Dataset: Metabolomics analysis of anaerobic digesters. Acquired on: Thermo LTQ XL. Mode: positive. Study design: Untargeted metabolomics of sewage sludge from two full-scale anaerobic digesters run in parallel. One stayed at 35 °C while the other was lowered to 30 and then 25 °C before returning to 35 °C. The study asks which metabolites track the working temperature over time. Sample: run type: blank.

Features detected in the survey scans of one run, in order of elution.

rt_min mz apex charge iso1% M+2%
23.99 166.114 1.2e4 - - -
23.99 124.095 8.3e3 - - -
23.99 164.079 5.0e3 - - -
24.00 114.892 1.2e4 - - -
24.02 104.107 9.1e3 - - -
24.02 77.071 5.9e3 - - -
24.02 130.058 5.4e3 - - -
24.02 465.731 4.6e3 - - -
24.03 153.089 4.8e4 - - -
24.03 114.091 1.3e4 - - -
24.03 158.153 4.9e3 - - -
24.05 119.089 5.2e3 - - -
24.06 83.060 1.0e4 - - -
24.06 124.087 7.2e3 - - -
24.06 274.237 5.6e3 - - -
24.08 287.116 7.1e4 - - -
24.08 164.140 1.1e4 - - -
24.08 289.113 6.5e3 - - -
24.09 81.987 2.3e4 - - -
24.09 95.023 7.2e3 - - -
24.11 96.921 5.5e3 - - -
24.11 59.073 5.4e3 - - -
24.11 166.116 5.1e3 - - -
24.12 146.094 9.5e3 - - -
24.12 468.388 7.0e3 - - -
24.12 350.326 6.2e3 - - -
24.12 131.081 5.6e3 - - -
24.14 60.044 3.7e5 - - -
24.14 287.116 7.5e4 - - -
24.14 164.079 1.1e4 - - -
24.14 59.053 5.6e3 - - -
24.14 262.200 5.5e3 - - -
24.14 204.994 4.7e3 - - -
24.17 164.104 2.2e4 - - -
24.17 164.118 1.3e4 - - -
24.17 164.102 1.2e4 - - -
24.17 158.996 7.6e3 - - -
24.17 382.027 5.3e3 - - -
24.18 158.153 5.6e3 - - -
24.18 471.933 5.1e3 - - -
24.20 325.072 1.3e4 - - -
24.20 326.069 9.7e3 - - -
24.20 168.122 6.5e3 - - -
24.21 449.216 8.6e3 - - -
24.21 194.629 4.9e3 - - -
24.24 131.162 5.1e3 - - -
24.26 286.119 2.0e4 - - -
24.26 77.071 6.9e3 - - -
24.26 328.321 6.8e3 - - -
24.26 61.047 6.0e3 - - -
24.26 424.363 6.0e3 - - -
24.26 391.224 5.9e3 - - -
24.26 463.302 4.8e3 - - -
24.27 326.066 1.1e4 - - -
24.27 286.122 9.6e3 - - -
24.27 96.921 7.1e3 - - -
24.27 67.029 6.0e3 - - -
24.29 452.393 6.6e3 - - -
24.30 164.106 4.2e4 - - -
24.30 268.099 1.1e4 - - -
24.32 419.276 5.3e3 - - -
24.34 286.106 1.0e4 - - -
24.34 590.425 8.7e3 - - -
24.34 224.128 7.3e3 - - -
24.34 164.121 6.0e3 - - -
24.34 164.123 5.2e3 - - -
24.35 165.109 1.4e5 - - -
24.35 112.896 2.3e4 - - -
24.35 195.122 8.4e3 - - -
24.35 547.402 5.7e3 - - -
24.37 247.209 7.9e3 - - -
24.37 114.894 4.9e3 - - -
24.40 164.099 7.7e3 - - -
24.40 408.367 7.4e3 - - -
24.40 496.420 7.3e3 - - -
24.40 567.328 5.7e3 - - -
24.41 114.091 1.4e4 - - -
24.44 397.294 6.9e3 - - -
24.47 146.099 7.9e3 - - -
24.47 289.112 5.3e3 - - -
24.47 571.219 4.5e3 - - -
24.49 151.096 7.9e3 - - -
24.49 95.060 6.4e3 - - -
24.49 204.995 5.7e3 - - -
24.49 111.066 5.6e3 - - -
24.50 81.044 1.4e4 - - -
24.50 394.352 1.1e4 - - -
24.50 67.029 4.6e3 - - -
24.52 150.094 7.7e3 - - -
24.52 166.115 6.2e3 - - -
24.53 286.107 1.4e4 - - -
24.53 496.420 5.6e3 - - -
24.55 59.059 2.0e4 - - -
24.55 155.087 1.6e4 - - -
24.55 163.968 6.0e3 - - -
24.55 60.057 5.7e3 - - -
24.56 399.999 8.0e3 - - -
24.58 268.099 8.8e3 - - -
24.60 164.117 1.5e4 - - -
24.60 325.072 1.3e4 - - -
